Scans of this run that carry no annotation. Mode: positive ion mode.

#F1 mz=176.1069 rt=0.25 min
# Product m/z	intensity
68.0571	3
70.0705	100
83.0656	3
84.0503	7
86.0639	3
87.0495	6
98.0651	24
112.0800	5
113.0751	38
114.0600	9
116.0736	6
128.1128	3
130.0558	3
130.1031	7
140.0759	3
159.0793	11

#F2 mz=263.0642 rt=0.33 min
# Product m/z	intensity
101.0129	15
119.0232	28
122.0754	37
129.0065	20
131.0222	19
144.9868	15
145.0386	15
147.0175	43
155.0233	23
161.0337	20
162.9973	43
172.9822	22
173.0340	41
190.9921	100
191.9930	15
192.9908	20
200.9763	18
218.9868	88

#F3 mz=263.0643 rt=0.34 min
# Product m/z	intensity
101.0131	17
119.0227	32
122.0753	38
129.0064	18
131.0228	21
144.0512	20
147.0176	39
155.0231	24
161.0331	17
162.9977	47
171.0176	16
172.9811	24
173.0332	37
190.9928	100
191.9930	17
192.9910	17
200.9772	16
218.9869	79

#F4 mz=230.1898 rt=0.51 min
# Product m/z	intensity
70.0711	7
84.0856	12
86.1009	7
100.0793	100
105.0073	12
114.0959	12
123.0182	8
131.0238	8
141.0051	6
142.0918	16
149.0332	8
177.0257	8
184.1363	9
187.0117	11
203.0456	7
205.0241	17
207.0213	7
230.1886	17

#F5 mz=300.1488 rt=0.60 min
# Product m/z	intensity
84.0851	7
103.0587	6
110.0757	8
121.0688	100
122.0710	13
130.0901	7
136.0663	6
144.0657	7
150.0953	17
162.0804	7
166.0740	8
175.0336	5
195.1190	4
198.0677	5
206.9697	5
213.0275	4
238.0082	9
282.1382	25

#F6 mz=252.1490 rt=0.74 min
# Product m/z	intensity
84.0488	9
84.0856	23
120.0848	16
123.0479	7
129.1072	9
130.0908	20
136.0658	100
137.0491	39
144.0488	10
147.1155	7
149.0761	12
161.0728	9
162.0601	12
163.0555	18
165.0597	7
194.0493	8
216.9454	13
234.9553	55

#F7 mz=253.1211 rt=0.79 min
# Product m/z	intensity
84.0490	8
84.0858	23
120.0849	15
123.0485	14
129.1060	9
130.0912	17
136.0683	29
137.0501	75
144.0497	8
149.0721	8
161.0744	14
163.0509	10
165.0599	11
198.9346	13
203.9445	9
216.9426	18
234.9553	100
236.9528	7

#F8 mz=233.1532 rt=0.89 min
# Product m/z	intensity
74.0648	61
84.0848	60
84.9643	44
130.0644	34
130.0888	29
131.0666	37
132.0165	28
146.0676	58
151.0908	56
158.9319	34
168.9297	34
174.9890	32
183.9235	39
186.9399	61
194.9498	34
198.9324	68
204.9497	55
216.9447	100

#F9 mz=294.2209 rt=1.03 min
# Product m/z	intensity
72.0859	9
84.0852	8
107.0533	34
120.0856	16
130.0890	4
149.0636	10
161.1137	4
162.0582	3
206.1207	100
207.1220	6
222.0114	7
277.1938	10

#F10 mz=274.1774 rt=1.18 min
# Product m/z	intensity
84.9639	4
86.0975	3
136.0849	3
198.9308	9
216.9448	15
234.9544	100
235.9527	6
252.9648	33

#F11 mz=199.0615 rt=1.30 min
# Product m/z	intensity
84.9664	9
90.9520	6
97.0116	5
106.9956	10
120.9571	7
125.0063	17
134.9464	8
138.9674	24
140.9640	23
147.0249	5
156.9778	28
158.9739	21
168.9679	6
174.9877	100
175.9859	9
176.9848	97
192.9867	9
194.9951	39

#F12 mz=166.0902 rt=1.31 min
# Product m/z	intensity
84.9644	100
91.0582	8
102.9743	17
103.0584	53
105.0488	5
107.0545	5
120.0847	55
120.9860	11
122.0275	6
133.9832	16
134.9820	7
140.0388	7
142.9877	11
144.0479	6
145.0538	6
146.0634	5

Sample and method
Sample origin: Mus musculus
Mass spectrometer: impact
Preparation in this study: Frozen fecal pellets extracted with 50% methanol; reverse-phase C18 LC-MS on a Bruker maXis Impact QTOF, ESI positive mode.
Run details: latitude and longitude as deposited: 32.84 N, 117.26 W; extract: 50% methanol; infection phase: post; material: feces; treatment: Trypanosoma cruzi infection (CL+Luc); health: Chagas disease (infected); time: day 21 post-infection; method: LC-MS C18 positive ESI, maXis Impact
MassIVE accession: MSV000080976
